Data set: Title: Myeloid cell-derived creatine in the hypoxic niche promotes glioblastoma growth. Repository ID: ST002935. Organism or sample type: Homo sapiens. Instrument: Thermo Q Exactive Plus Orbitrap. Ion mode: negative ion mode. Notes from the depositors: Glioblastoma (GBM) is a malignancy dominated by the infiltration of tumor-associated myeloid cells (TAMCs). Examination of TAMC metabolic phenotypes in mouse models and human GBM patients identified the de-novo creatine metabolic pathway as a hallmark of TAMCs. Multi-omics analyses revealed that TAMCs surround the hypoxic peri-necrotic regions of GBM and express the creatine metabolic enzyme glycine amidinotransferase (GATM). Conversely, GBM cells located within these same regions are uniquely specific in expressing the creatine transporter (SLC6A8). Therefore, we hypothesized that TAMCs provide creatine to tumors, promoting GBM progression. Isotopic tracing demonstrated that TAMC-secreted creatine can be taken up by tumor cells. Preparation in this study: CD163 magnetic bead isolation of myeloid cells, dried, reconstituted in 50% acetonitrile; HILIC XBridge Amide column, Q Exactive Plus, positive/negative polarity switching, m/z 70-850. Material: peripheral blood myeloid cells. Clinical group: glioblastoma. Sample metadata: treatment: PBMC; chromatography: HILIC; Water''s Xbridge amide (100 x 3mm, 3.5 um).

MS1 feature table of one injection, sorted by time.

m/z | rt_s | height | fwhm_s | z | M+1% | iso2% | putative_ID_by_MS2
60.0171 | 121 | 4.0e6 | 15 | 1 | 2 | - |
116.0717 | 121 | 8.2e5 | 17 | - | - | - | C5H10NO2-
61.0180 | 123 | 2.4e6 | 25 | - | - | - |
89.0247 | 123 | 1.8e6 | 27 | - | - | - |
88.0407 | 136 | 1.1e6 | 5 | - | - | - |
61.0180 | 138 | 2.3e6 | 7 | - | - | - |
92.0346 | 138 | 9.4e5 | 32 | - | - | - |
116.0717 | 138 | 8.1e5 | 42 | - | - | - | C5H10NO2-
88.0406 | 140 | 1.2e6 | 23 | - | - | - |
112.0518 | 142 | 1.0e6 | 10 | - | - | - |
112.0518 | 151 | 9.9e5 | 8 | - | - | - |
61.0180 | 157 | 2.2e6 | 11 | - | - | - |
89.0246 | 157 | 1.8e6 | 11 | - | - | - |
120.0383 | 157 | 1.4e6 | 19 | - | - | - |
473.2829 | 160 | 5.6e6 | 8 | 1 | 30 | 5 |
88.0406 | 162 | 1.1e6 | 8 | - | - | - |
421.2270 | 162 | 6.2e5 | 8 | 1 | 24 | - |
279.1637 | 164 | 4.1e5 | 8 | - | - | - |
695.3163 | 166 | 1.2e6 | 8 | 1 | 35 | - |
249.0228 | 166 | 8.7e5 | 8 | 1 | 12 | - |
265.1479 | 166 | 7.6e5 | 8 | - | - | - |
339.2004 | 166 | 4.3e5 | 8 | - | - | - |
325.1846 | 168 | 6.8e5 | 7 | 1 | 21 | - |
313.0787 | 168 | 5.3e5 | 15 | - | - | - |
239.0597 | 170 | 1.4e6 | 9 | - | - | - |
88.0406 | 170 | 1.2e6 | 22 | - | - | - |
311.1687 | 170 | 7.5e5 | 7 | 1 | 17 | - |
165.0409 | 172 | 7.2e5 | 13 | - | - | - |
297.1532 | 172 | 3.1e5 | 13 | - | - | - |
61.0180 | 174 | 2.4e6 | 24 | - | - | - |
390.2403 | 174 | 6.5e5 | 9 | - | - | - |
320.1619 | 174 | 4.5e5 | 7 | - | - | - |
380.1832 | 174 | 4.0e5 | 7 | - | - | - |
187.0071 | 176 | 7.2e6 | 7 | 1 | 9 | 4 |
321.1744 | 176 | 1.3e6 | 9 | - | - | - |
112.0516 | 176 | 1.2e6 | 22 | - | - | - |
116.0717 | 176 | 1.0e6 | 47 | - | - | - | C5H10NO2-
134.0473 | 176 | 5.8e5 | 114 | - | - | - | C5H4N5-
562.2607 | 176 | 3.6e5 | 7 | - | - | - |
434.2667 | 178 | 7.7e7 | 7 | 1 | 25 | 4 |
374.2454 | 178 | 2.1e7 | 9 | 1 | 22 | 2 |
410.2221 | 178 | 2.9e6 | 13 | 1 | 21 | 38 |
809.5235 | 178 | 2.1e6 | 7 | 1 | 48 | - |
785.4796 | 178 | 9.1e5 | 13 | 1 | 48 | 45 |
420.2510 | 178 | 8.9e5 | 7 | - | - | - |
749.5036 | 178 | 8.5e5 | 7 | - | - | - |
128.0354 | 178 | 7.4e5 | 63 | - | - | - |
265.0750 | 178 | 5.2e5 | 26 | - | - | - |
283.2644 | 181 | 8.4e6 | 7 | 1 | 18 | - |
305.2488 | 181 | 1.4e6 | 6 | 1 | 23 | - |
437.2412 | 181 | 3.1e5 | 15 | - | - | - |
343.2860 | 181 | 2.9e5 | 6 | - | - | - |
279.2331 | 183 | 1.8e7 | 8 | 1 | 18 | 2 |
445.1873 | 183 | 1.2e7 | 8 | 1 | 29 | 5 |
281.2488 | 183 | 1.0e7 | 8 | 1 | 20 | - |
303.2332 | 183 | 3.7e6 | 8 | 1 | 26 | - |
421.1429 | 183 | 1.7e6 | 8 | 1 | 19 | 26 |
130.0874 | 183 | 1.3e6 | 61 | - | - | - | C6H12NO2-
61.9882 | 183 | 3.5e5 | 28 | - | - | - |
654.4875 | 183 | 3.5e5 | 6 | - | - | - |
301.2176 | 183 | 3.1e5 | 6 | - | - | - |
269.2488 | 183 | 2.9e5 | 10 | - | - | - |
255.2331 | 185 | 1.5e7 | 8 | 1 | 16 | 1 |
60.0171 | 185 | 4.8e6 | 36 | - | - | - |
315.2544 | 185 | 6.0e5 | 6 | 1 | 14 | - |
277.2175 | 185 | 5.4e5 | 8 | 1 | 27 | - |
267.2329 | 185 | 3.7e5 | 8 | - | - | - |
377.2103 | 185 | 3.2e5 | 8 | - | - | - |
630.4883 | 185 | 3.1e5 | 6 | - | - | - |
353.2104 | 185 | 2.9e5 | 6 | - | - | - |
165.0558 | 185 | 2.7e5 | 8 | - | - | - |
253.2175 | 187 | 1.9e6 | 8 | 1 | 20 | - |
350.2090 | 187 | 2.8e5 | 8 | - | - | - |
241.2173 | 187 | 2.7e5 | 10 | - | - | - |
227.2017 | 191 | 5.8e5 | 7 | - | - | - |
297.2436 | 191 | 3.6e5 | 9 | 1 | 18 | - |
208.9348 | 191 | 3.3e5 | 13 | - | - | - |
61.0180 | 194 | 2.4e6 | 25 | - | - | - |
130.0873 | 194 | 1.1e6 | 19 | - | - | - |
92.0346 | 194 | 9.9e5 | 39 | - | - | - |
488.2380 | 194 | 5.9e5 | 9 | 1 | 30 | - |
126.9048 | 194 | 3.9e5 | 6 | - | - | - |
112.9856 | 196 | 4.4e7 | 11 | 1 | 2 | - |
226.9785 | 196 | 3.2e6 | 7 | 1 | 4 | - |
68.9958 | 196 | 2.0e6 | 7 | - | - | - |
120.0383 | 196 | 1.3e6 | 34 | - | - | - |
248.9604 | 196 | 1.1e6 | 7 | - | - | - |
285.0316 | 196 | 6.1e5 | 7 | - | - | - |
264.9342 | 196 | 5.1e5 | 7 | - | - | - |
210.9628 | 196 | 4.6e5 | 9 | - | - | - |
194.9888 | 196 | 4.1e5 | 13 | - | - | - |
199.1704 | 196 | 3.7e5 | 9 | - | - | - |
88.0406 | 198 | 1.4e6 | 19 | - | - | - |
380.7144 | 200 | 6.1e5 | 9 | - | - | - |
126.9051 | 202 | 1.4e7 | 13 | - | - | - |
295.2280 | 202 | 2.8e5 | 9 | 1 | 24 | - |
89.0247 | 204 | 1.9e6 | 25 | - | - | - |
60.0171 | 208 | 3.9e6 | 10 | - | - | - |
171.1392 | 208 | 4.1e5 | 10 | - | - | - |
61.9882 | 208 | 2.9e5 | 8 | - | - | - |
92.0346 | 210 | 9.0e5 | 8 | - | - | - |
61.0181 | 212 | 2.2e6 | 9 | - | - | - |
866.5979 | 212 | 3.3e5 | 8 | 1 | 64 | - |
269.1394 | 212 | 3.2e5 | 8 | - | - | - |
88.0406 | 214 | 1.2e6 | 19 | - | - | - |
137.0244 | 214 | 4.6e5 | 7 | 1 | 9 | - |
840.5837 | 214 | 4.6e5 | 9 | 1 | 57 | - |
447.1347 | 214 | 3.9e5 | 7 | - | - | - |
173.0043 | 214 | 3.6e5 | 31 | - | - | - |
114.9972 | 216 | 5.2e5 | 7 | - | - | - |
842.5981 | 216 | 3.6e5 | 7 | 1 | 48 | - |
157.1234 | 216 | 2.9e5 | 9 | - | - | - |
214.9883 | 217 | 5.3e5 | 8 | - | - | - |
239.0327 | 217 | 5.3e5 | 8 | - | - | - |
165.0194 | 217 | 4.8e5 | 17 | - | - | - |
816.5809 | 217 | 4.4e5 | 8 | - | - | - |
211.0105 | 219 | 3.6e6 | 6 | 1 | 5 | 9 |
186.9660 | 219 | 9.7e5 | 8 | - | - | - |
60.0171 | 221 | 4.4e6 | 23 | - | - | - |
116.0717 | 221 | 1.0e6 | 46 | - | - | - | C5H10NO2-
265.0749 | 221 | 5.5e5 | 19 | 1 | 7 | - |
143.1078 | 223 | 9.3e7 | 8 | 1 | 9 | - |
61.0181 | 223 | 2.2e6 | 14 | - | - | - |
241.0849 | 223 | 1.5e6 | 6 | - | - | - |
203.1290 | 223 | 1.3e6 | 8 | - | - | - |
130.0874 | 223 | 1.2e6 | 23 | - | - | - | C6H12NO2-
225.1109 | 223 | 8.4e5 | 6 | - | - | - |
83.0254 | 225 | 7.9e5 | 10 | - | - | - |
208.9347 | 225 | 3.8e5 | 35 | - | - | - |
92.0346 | 227 | 1.0e6 | 36 | - | - | - |
61.9882 | 229 | 4.6e5 | 27 | - | - | - |
130.0873 | 231 | 1.1e6 | 19 | - | - | - | C6H12NO2-
83.0254 | 233 | 8.0e5 | 23 | - | - | - |
120.0383 | 235 | 1.4e6 | 19 | - | - | - |
61.0180 | 237 | 2.4e6 | 7 | - | - | - |
188.9517 | 237 | 1.7e6 | 7 | - | - | - |
129.0558 | 237 | 1.2e6 | 7 | - | - | - |
190.9487 | 237 | 1.1e6 | 7 | - | - | - |
110.9757 | 237 | 5.0e5 | 9 | - | - | - |
60.0171 | 239 | 4.1e6 | 27 | - | - | - |
578.3476 | 239 | 1.2e6 | 8 | 1 | 29 | - |
61.9882 | 240 | 4.3e6 | 6 | - | - | - |
128.0353 | 240 | 5.3e5 | 82 | - | - | - |
88.0406 | 242 | 1.3e6 | 21 | - | - | - |
136.8917 | 242 | 3.3e5 | 17 | - | - | - |
61.9882 | 244 | 5.2e6 | 7 | - | - | - |
146.9660 | 244 | 2.9e6 | 17 | - | - | - |
209.9491 | 244 | 2.6e6 | 9 | 1 | 10 | 12 |
89.0247 | 244 | 1.9e6 | 34 | - | - | - |
134.8947 | 244 | 1.1e6 | 17 | - | - | - |
162.9400 | 244 | 4.0e5 | 17 | - | - | - |
243.8993 | 244 | 3.4e5 | 7 | - | - | - |
88.0406 | 250 | 1.3e6 | 19 | - | - | - |
61.9883 | 252 | 4.1e6 | 10 | - | - | - |
114.0560 | 252 | 7.5e5 | 275 | - | - | - | C5H8NO2-
120.0383 | 254 | 1.3e6 | 17 | - | - | - |
112.0517 | 254 | 9.0e5 | 15 | - | - | - |
60.0171 | 255 | 3.9e6 | 8 | - | - | - |
130.0873 | 255 | 1.2e6 | 69 | - | - | - | C6H12NO2-
116.0717 | 261 | 8.3e5 | 35 | - | - | - | C5H10NO2-
89.0246 | 269 | 1.8e6 | 12 | - | - | - |
60.0171 | 271 | 3.9e6 | 10 | - | - | - |
88.0406 | 273 | 1.3e6 | 31 | - | - | - |
60.0170 | 275 | 4.0e6 | 8 | - | - | - |
120.0383 | 275 | 1.4e6 | 12 | - | - | - |
115.0037 | 277 | 9.5e5 | 12 | - | - | - | C4H3O4-
112.0518 | 279 | 9.3e5 | 13 | - | - | - |
83.0254 | 281 | 7.0e5 | 6 | - | - | - |
60.0171 | 285 | 3.9e6 | 16 | - | - | - |
61.0180 | 285 | 2.5e6 | 37 | - | - | - |
120.0383 | 288 | 1.3e6 | 27 | - | - | - |
129.0194 | 290 | 1.7e6 | 10 | 1 | 4 | - |
128.0353 | 290 | 5.3e5 | 27 | - | - | - |
61.0180 | 292 | 2.3e6 | 25 | - | - | - |
116.0717 | 292 | 8.2e5 | 12 | - | - | - | C5H10NO2-
83.0254 | 292 | 8.0e5 | 12 | - | - | - |
89.0246 | 294 | 1.7e6 | 14 | - | - | - |
60.0171 | 298 | 3.8e6 | 14 | 1 | 2 | - |
84.0094 | 298 | 2.8e5 | 52 | - | - | - |
83.0254 | 302 | 8.2e5 | 19 | - | - | - |
128.0353 | 304 | 4.8e5 | 29 | - | - | - |
60.0170 | 306 | 3.9e6 | 12 | - | - | - |
80.9171 | 308 | 1.2e6 | 8 | - | - | - |
61.0180 | 310 | 2.2e6 | 8 | - | - | - |
92.0346 | 312 | 8.7e5 | 15 | - | - | - |
89.0246 | 314 | 1.7e6 | 8 | - | - | - |
120.0383 | 314 | 1.4e6 | 19 | - | - | - |
80.9171 | 314 | 1.3e6 | 10 | - | - | - |
78.9191 | 314 | 1.2e6 | 12 | - | - | - |
121.0294 | 314 | 1.0e6 | 12 | - | - | - |
112.0517 | 314 | 9.2e5 | 23 | - | - | - |
116.0717 | 314 | 8.4e5 | 21 | - | - | - | C5H10NO2-
143.1078 | 317 | 1.1e6 | 15 | - | - | - |
89.0247 | 321 | 1.8e6 | 8 | - | - | - |
88.0407 | 325 | 1.2e6 | 13 | - | - | - |
92.0346 | 325 | 9.5e5 | 11 | - | - | - |
60.0171 | 329 | 4.1e6 | 12 | 1 | 1 | - |
120.0383 | 329 | 1.4e6 | 27 | - | - | - |
69.0094 | 329 | 3.5e5 | 146 | - | - | - |
83.0254 | 331 | 1.0e6 | 33 | - | - | - |
